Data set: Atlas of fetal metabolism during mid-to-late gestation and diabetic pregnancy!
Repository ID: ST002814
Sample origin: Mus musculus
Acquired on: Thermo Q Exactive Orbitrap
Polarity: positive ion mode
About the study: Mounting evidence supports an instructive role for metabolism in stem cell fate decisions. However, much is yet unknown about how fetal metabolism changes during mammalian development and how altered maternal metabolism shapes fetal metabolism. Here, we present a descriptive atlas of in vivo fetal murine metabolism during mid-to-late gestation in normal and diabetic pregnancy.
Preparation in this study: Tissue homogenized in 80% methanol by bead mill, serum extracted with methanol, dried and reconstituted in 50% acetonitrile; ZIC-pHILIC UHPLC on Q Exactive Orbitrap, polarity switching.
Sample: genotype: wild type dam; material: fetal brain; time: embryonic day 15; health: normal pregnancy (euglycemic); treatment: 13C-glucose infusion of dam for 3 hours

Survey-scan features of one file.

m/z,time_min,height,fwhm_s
207.0584,14.22,4.4e3,18
337.8971,14.28,1.7e5,25
354.9236,14.28,1.1e5,25
359.8789,14.28,4.0e4,25
364.8343,14.28,3.5e4,25
400.8935,14.28,1.9e4,25
405.8483,14.28,1.3e4,21
277.0934,14.28,6.8e3,155
468.8557,14.28,6.1e3,18
118.0816,14.28,5.5e3,274
103.0866,14.28,4.7e3,64
315.1476,14.28,4.7e3,35
118.0496,14.28,4.5e3,46
286.1996,14.28,3.9e3,49
193.1426,14.34,5.5e3,42
206.1382,14.34,5.2e3,78
139.0747,14.34,4.6e3,25
212.0615,14.39,6.2e4,42
104.0591,14.39,6.3e3,127
118.0902,14.39,4.9e3,21
185.0761,14.46,4.7e3,46
212.1142,14.52,2.3e4,49
174.1482,14.57,5.4e3,127
116.1067,14.57,4.3e3,21
193.0939,14.63,4.3e4,281
209.0681,14.63,2.2e4,226
195.9731,14.63,6.8e3,206
267.9751,14.63,6.0e3,154
100.0393,14.63,5.5e3,71
252.0474,14.63,4.6e3,56
288.2515,14.63,4.6e3,64
240.0468,14.69,5.8e3,42
188.9568,14.69,4.1e3,14
92.0707,14.75,6.1e3,172
212.1291,14.81,5.9e4,57
434.8898,14.81,2.0e4,28
497.8849,14.81,1.1e4,25
417.8631,14.81,1.0e4,18
454.8672,14.81,6.5e3,209
480.8585,14.81,6.5e3,18
245.0187,14.81,5.1e3,32
129.1269,14.81,4.0e3,21
299.2564,14.93,5.4e3,85
135.0799,14.93,5.3e3,133
253.1461,14.93,5.2e3,64
128.0814,14.93,5.0e3,123
394.1869,14.93,4.8e3,85
124.0035,14.98,7.0e3,284
382.1982,14.98,4.2e3,35
212.1758,15.04,3.3e4,32
203.0518,15.04,6.6e3,99
213.0639,15.04,5.0e3,42
314.1777,15.04,4.9e3,35
251.0532,15.04,4.4e3,42
205.0034,15.04,4.3e3,25
212.1253,15.10,4.9e4,25
212.0666,15.10,1.2e4,39
545.9961,15.10,6.4e3,170
255.2306,15.10,4.9e3,32
139.0748,15.10,4.6e3,28
140.0206,15.16,5.3e3,156
294.0239,15.16,5.1e3,21
221.0730,15.22,5.1e3,80
212.0723,15.28,2.3e4,21
187.1069,15.28,5.9e3,152
91.0543,15.28,5.4e3,60
220.1317,15.28,5.4e3,39
154.0855,15.28,5.1e3,49
205.1175,15.28,4.8e3,45
278.2100,15.28,4.1e3,21
370.9800,15.34,1.0e4,213
202.0676,15.34,9.7e3,285
377.9241,15.34,5.1e3,21
118.0903,15.34,5.1e3,80
113.0595,15.34,4.7e3,71
221.0223,15.40,6.1e3,209
212.0803,15.45,2.3e4,200
212.0138,15.45,1.5e4,46
221.0160,15.45,1.4e4,280
453.9003,15.45,6.5e3,142
249.1949,15.45,5.4e3,53
176.9608,15.45,5.1e3,42
279.0918,15.45,5.1e3,162
415.2092,15.45,4.7e3,28
175.1070,15.45,4.2e3,21
275.9766,15.51,7.1e3,184
239.9629,15.57,9.7e3,278
331.9425,15.57,5.8e3,174
198.0066,15.57,4.6e3,49
183.0970,15.57,4.0e3,28
100.0393,15.63,5.3e3,38
206.1382,15.63,4.2e3,62
251.0533,15.63,4.1e3,14
212.1284,15.69,6.4e4,38
291.0670,15.69,1.4e4,276
280.9823,15.69,9.5e3,266
204.1588,15.69,6.3e3,154
330.2004,15.69,5.9e3,255
104.0821,15.69,5.8e3,112
103.0866,15.69,5.0e3,49
